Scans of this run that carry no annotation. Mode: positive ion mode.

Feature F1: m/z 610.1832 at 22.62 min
418.995 136
415.038 69
400.984 248
355.070 924
344.976 149
326.965 43
299.062 408
285.010 999
281.051 332
268.978 42
266.999 138
239.094 241
225.043 74
221.084 520
185.077 141
184.073 728
167.055 99
149.045 479

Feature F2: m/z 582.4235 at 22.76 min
565.518 79
564.368 377
552.240 50
537.384 189
527.164 123
526.188 999
525.224 198
524.373 543
519.417 222
501.528 69
441.304 220
440.324 49
439.363 74

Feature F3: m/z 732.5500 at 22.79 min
715.516 211
714.486 148
183.989 999

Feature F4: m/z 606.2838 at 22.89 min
588.303 999
548.352 51
546.381 100
529.211 41
516.245 142
465.347 67
364.190 93
323.976 59
321.976 397
267.206 51
265.222 123

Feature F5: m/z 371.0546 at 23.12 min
355.019 858
354.146 59
353.097 257
352.347 40
328.968 999
326.238 47
311.199 117
294.958 88
283.081 50
259.082 459
241.159 177
195.023 198
146.949 117
128.994 175
106.131 59

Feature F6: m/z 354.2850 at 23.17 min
337.191 383
336.259 138
266.947 80
175.035 663
103.054 999

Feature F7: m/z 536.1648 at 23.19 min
415.037 177
359.028 132
344.976 350
341.018 97
326.966 108
299.062 999
281.051 818
239.095 60
225.043 78
223.064 93
221.084 138
184.073 53
167.055 155
149.045 700
147.065 49

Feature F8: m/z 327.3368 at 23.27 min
233.036 42
174.992 190
98.984 999

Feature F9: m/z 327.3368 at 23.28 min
310.272 41
309.223 126
267.207 64
253.195 61
251.793 57
250.958 999
175.035 70

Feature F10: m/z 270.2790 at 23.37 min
253.172 490
252.186 999
235.218 169
234.207 175
225.193 63
212.185 46
210.214 53
196.251 49
183.992 41
155.111 68
123.100 51

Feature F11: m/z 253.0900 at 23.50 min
235.155 928
225.122 63
217.170 227
210.976 999
207.190 148
197.052 130
195.011 419
193.088 167
177.027 79
175.162 45
169.038 65
155.200 40
141.078 68
137.119 62
126.951 57
123.026 49
111.117 44

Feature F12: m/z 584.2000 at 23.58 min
521.157 176
373.071 999
372.115 284
371.101 348
357.071 47

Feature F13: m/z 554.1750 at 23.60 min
537.405 999
536.434 297
535.492 174
518.950 109
509.479 460
508.503 69
496.415 65
492.223 49
491.293 333
473.467 159
449.207 61
431.226 62
410.008 41
371.118 312
359.114 47
327.251 48

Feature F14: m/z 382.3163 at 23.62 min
365.379 120
364.314 416
346.354 41
337.236 291
319.097 69
175.053 653
103.032 999

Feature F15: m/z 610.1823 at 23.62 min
418.995 64
415.036 95
400.984 114
355.069 999
344.976 46
299.061 186
285.009 303
281.051 159
266.999 49
239.094 131
221.084 274
184.073 113
149.045 161

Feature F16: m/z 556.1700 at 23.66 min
539.635 153
538.872 999
537.842 240
522.453 47
521.219 176
511.600 90
510.697 166
498.170 77
496.036 65
483.209 49
477.469 70
476.387 42
475.513 119
460.242 42
457.485 63
456.212 42
442.435 57
421.368 47
373.198 448
372.272 222
371.156 370
294.234 49

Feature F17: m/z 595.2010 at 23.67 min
579.005 999
577.561 788
576.800 201
565.186 208
560.746 164
559.652 182
550.446 215
549.806 527
537.365 361
536.252 160
535.406 630
531.105 175
519.329 170
497.478 170
454.385 361
447.122 192
428.453 179
384.083 160
373.150 228
340.963 325
295.149 170
184.097 185

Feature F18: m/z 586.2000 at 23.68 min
523.032 248
375.090 999
374.113 556
373.103 929
372.094 154
371.083 94
357.113 46
225.058 42

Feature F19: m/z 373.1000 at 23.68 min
357.067 764
341.035 41
301.058 68
287.007 999
286.010 185
285.010 288
283.049 50
270.975 46
268.996 174
266.998 51

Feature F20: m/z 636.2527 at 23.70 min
621.284 56
619.531 98
618.546 599
617.597 133
601.467 57
599.940 52
591.501 194
580.277 58
578.728 78
576.507 110
573.268 131
537.442 61
536.679 46
524.495 205
519.262 120
495.479 105
452.380 49
451.372 77
371.075 999
353.234 98
309.301 94
184.069 312

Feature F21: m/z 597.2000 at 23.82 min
581.736 337
580.254 265
579.456 999
578.553 335
565.663 326
552.550 270
551.821 337
549.978 471
541.307 388
539.413 533
537.260 349
532.972 212
523.364 275
515.153 400
456.340 546
375.055 466
367.350 406
362.931 334
356.191 363
339.076 338
219.168 988
194.981 343

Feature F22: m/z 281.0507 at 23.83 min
265.015 50
264.149 82
263.256 999
262.210 65
252.891 97
245.255 302
239.907 49
239.202 127
235.250 150
223.189 92
222.269 42
221.109 816
211.210 57
209.170 60
207.232 157
151.142 44
137.092 42
125.127 43
113.077 48
104.991 66

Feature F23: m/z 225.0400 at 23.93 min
208.983 999
207.094 386
189.172 55
183.070 117
179.085 78

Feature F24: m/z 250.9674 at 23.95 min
233.901 44
233.121 999
222.972 238
219.098 50
215.141 276
209.904 43
209.134 102
206.139 50
205.108 71
193.059 115
192.075 52
191.065 51
189.150 65
175.106 356
163.117 83
161.002 53
149.063 90
141.075 56
137.078 122
135.168 49
123.052 89
117.080 111

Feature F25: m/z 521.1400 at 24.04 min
505.101 999
504.439 70
503.398 88
502.491 48
282.994 289
282.079 120
281.011 234

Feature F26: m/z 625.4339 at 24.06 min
608.371 500
607.489 999
606.755 341
580.414 146
579.573 131
567.440 144
565.310 148
562.596 143
549.377 123
537.085 116
531.340 103
484.490 263
444.170 186
440.396 263
439.298 105
370.221 246
369.128 111
339.340 209
296.132 194
222.117 133
221.121 230
219.141 657

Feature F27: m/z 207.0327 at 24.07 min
207.032 999
196.975 65
192.979 35
191.000 35
164.930 30
125.071 739

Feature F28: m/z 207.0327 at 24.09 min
204.039 134
197.068 82
194.161 179
192.942 999
190.817 93
190.110 101
189.162 914
179.122 181
178.120 80
165.948 101
165.029 297
163.043 79
161.200 115
151.168 159
149.150 222
147.026 237
144.090 101
133.993 64
125.138 274
123.094 79
113.046 76
111.147 87

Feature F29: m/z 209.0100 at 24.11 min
192.924 999
191.158 694
167.045 75
163.075 71
109.114 41

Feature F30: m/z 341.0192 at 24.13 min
325.959 808
324.862 877
323.179 999
322.320 223
309.125 122
305.131 198
299.304 418
297.020 86
296.196 127
295.220 126
285.260 308
284.270 85
283.126 92
281.102 585
275.233 92
267.149 217
265.185 209
263.195 102
253.154 150
229.141 107
181.137 84
137.059 113

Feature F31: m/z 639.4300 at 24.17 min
583.248 327
582.240 41
527.187 65
526.178 41
184.073 45
101.115 194
100.112 999

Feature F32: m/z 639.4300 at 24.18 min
622.406 95
621.447 196
620.805 78
594.662 265
584.202 88
583.283 999
582.405 232
581.432 89
576.397 72
575.426 46
565.332 49
558.563 53
542.497 41
522.191 70
498.478 69
454.431 81
451.468 41
397.282 40
383.370 90
374.153 76
373.139 100
371.204 46

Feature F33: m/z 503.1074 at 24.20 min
415.036 417
359.028 183
344.976 432
341.018 123
326.966 120
299.062 770
281.051 613
239.095 68
221.084 167
167.055 211
149.045 999
147.065 89

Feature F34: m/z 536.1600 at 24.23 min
415.036 475
359.028 139
344.976 228
341.018 96
326.966 66
299.062 999
281.051 777
239.095 56
223.063 110
221.084 127
167.055 132
149.045 575
147.065 41

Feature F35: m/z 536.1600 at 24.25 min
519.061 999
503.063 315
280.984 209

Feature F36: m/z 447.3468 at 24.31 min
431.053 999
430.317 101
429.296 214
402.334 95
387.249 59
384.302 74
344.026 59
343.076 360
307.200 267
289.027 913
149.006 69
141.126 606
99.114 165

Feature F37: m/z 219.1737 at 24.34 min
202.091 194
201.126 999
191.033 117
177.947 574
177.075 233
176.051 72
161.210 249
158.933 359
149.137 209
145.038 224
135.148 87
107.099 56
89.106 111

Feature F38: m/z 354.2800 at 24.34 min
285.010 801
266.999 137
163.133 49
119.070 42
103.075 999

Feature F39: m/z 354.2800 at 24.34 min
337.234 269
313.156 113
309.256 48
295.267 77
267.018 628
175.068 699
103.076 999

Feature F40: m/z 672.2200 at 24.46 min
655.446 113
654.464 235
653.524 68
637.075 102
627.365 70
613.515 44
609.193 699
608.179 41
595.031 999
593.356 98
591.373 56
577.086 427
573.683 55
415.344 67
373.079 179
371.144 200
355.021 486
298.913 301
297.038 806
281.023 895
237.011 344

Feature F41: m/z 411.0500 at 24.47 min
327.078 47
217.018 999

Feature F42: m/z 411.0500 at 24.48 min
393.208 67
216.962 999

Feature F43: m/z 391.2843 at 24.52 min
373.215 115
279.116 999
261.001 275
166.960 199
148.928 999
113.063 394

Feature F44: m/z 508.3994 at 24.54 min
490.359 74
463.339 362
462.684 45
445.267 999
307.140 394

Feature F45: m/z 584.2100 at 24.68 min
566.417 45
539.278 47
521.217 221
373.029 999
372.071 315
371.042 334
357.080 47

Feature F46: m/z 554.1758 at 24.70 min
537.395 702
536.393 598
535.341 219
519.472 144
510.571 234
509.429 999
496.464 269
495.403 65
491.566 609
490.895 106
473.330 146
469.313 54
467.350 49
463.372 90
451.549 55
449.300 99
447.066 53
437.413 50
435.458 51
371.260 60
327.235 51
223.094 54

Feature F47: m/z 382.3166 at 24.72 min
365.229 114
364.222 370
347.265 43
337.296 242
322.156 73
175.027 494
103.059 999

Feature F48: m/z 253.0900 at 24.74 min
235.235 997
217.159 207
211.838 80
210.998 999
209.097 67
207.254 173
197.110 120
195.067 512
192.992 110
179.198 51
175.101 103
169.048 65
152.970 68
151.072 117
147.080 53
137.052 69

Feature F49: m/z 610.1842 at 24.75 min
418.996 71
415.037 98
400.984 118
355.069 999
344.975 43
299.062 185
285.009 318
281.051 159
266.999 53
239.095 127
221.084 293
149.045 171

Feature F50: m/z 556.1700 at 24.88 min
539.376 861
538.398 873
537.683 285
521.387 93
512.236 144
511.375 616
510.444 348
499.302 102
498.408 160
496.396 140
493.494 999
492.393 164
491.370 96
477.664 95
475.407 305
474.201 93
451.323 159
433.230 132
426.252 92
419.361 100
371.246 168
297.147 97

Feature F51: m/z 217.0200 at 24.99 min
199.951 106
199.028 903
189.115 80
181.166 48
175.965 999
175.182 297
173.047 757
161.161 159
158.970 82
158.119 146
157.140 792
155.077 377
147.118 80
143.070 44
136.935 103
131.133 42
129.013 143

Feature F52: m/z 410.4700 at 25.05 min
393.246 175
392.333 226
369.164 56
365.364 254
350.241 104
347.290 54
328.295 50
216.991 999
123.006 42
97.083 44

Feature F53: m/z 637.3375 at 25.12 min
637.342 794
581.286 820
581.204 125
525.224 227
525.158 80
393.086 53
353.187 999
297.125 125
241.062 72
165.031 162

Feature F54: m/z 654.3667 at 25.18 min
637.337 999
636.373 350
618.867 55
609.486 195
598.542 46
596.577 49
594.500 59
591.452 265
573.642 76
533.447 45
531.519 44
469.539 61
341.389 42

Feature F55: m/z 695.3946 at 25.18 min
637.340 999
581.280 413
569.128 48
403.674 43
353.187 213
261.307 42
201.041 45
184.073 104
95.078 43

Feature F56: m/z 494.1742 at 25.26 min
477.339 91
476.407 453
475.392 172
459.364 42
450.260 41
449.278 999
445.148 105
435.677 67
434.403 41
431.219 385
420.303 54
364.222 49
307.226 60
293.153 84
184.094 47

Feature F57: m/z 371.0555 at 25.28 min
355.042 999
353.106 90
328.991 386
311.040 50
294.935 42
259.103 126
241.005 44
194.969 87

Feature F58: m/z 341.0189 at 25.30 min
325.995 244
324.952 999
323.292 430
322.340 187
299.147 175
295.256 98
285.132 201
283.055 90
281.292 230
280.325 63
271.127 55
267.065 138
263.262 74
257.150 52
253.118 78
229.099 71
227.131 59
215.095 54
211.149 78
200.960 91
187.010 142
172.974 73

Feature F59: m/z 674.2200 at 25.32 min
657.530 109
656.599 115
655.657 50
629.250 55
611.210 999
610.547 155
597.269 141
579.064 369
389.181 51
373.156 59
357.105 64
356.057 51
355.023 85
239.017 84
238.054 81
237.088 200

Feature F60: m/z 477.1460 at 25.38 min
461.055 53
460.304 999
459.408 887
458.424 79
444.284 56
441.156 42
435.282 74
432.216 130
431.382 66
420.816 46
419.369 87
417.298 68
414.262 66
403.212 168
389.361 87
373.172 70
370.215 162
341.343 43
327.092 114
251.295 42
197.235 44
123.053 47

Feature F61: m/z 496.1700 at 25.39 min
479.456 167
478.313 999
477.397 78
460.285 52
451.322 284
447.125 63
436.075 117
433.467 158
425.351 113
415.459 46
397.167 66
355.372 67
283.185 45
184.017 197

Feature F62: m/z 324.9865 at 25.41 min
308.293 89
307.259 999
293.166 50
289.189 233
283.033 189
280.211 55
279.171 162
269.171 45
268.309 66
267.111 90
265.103 120
249.172 59
240.164 53
212.052 44
210.139 48
205.248 42
179.104 47
151.115 64
127.109 75
123.158 86
97.052 44
95.075 41

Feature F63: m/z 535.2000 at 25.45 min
518.310 241
517.353 999
516.652 313
503.208 109
499.323 260
494.139 130
491.261 87
490.313 145
489.329 111
477.288 253
476.102 83
475.371 363
472.470 77
461.204 127
453.422 67
445.258 64
419.261 56
405.288 113
341.187 498
321.144 66
255.107 63
195.070 92

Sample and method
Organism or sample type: Mus musculus
Mass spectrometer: LTQ Orbitrap Velos
Study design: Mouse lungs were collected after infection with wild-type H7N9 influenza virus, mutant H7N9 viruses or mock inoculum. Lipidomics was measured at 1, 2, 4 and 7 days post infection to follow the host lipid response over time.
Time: 2 days
Method: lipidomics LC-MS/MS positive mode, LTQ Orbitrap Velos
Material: lung
Project: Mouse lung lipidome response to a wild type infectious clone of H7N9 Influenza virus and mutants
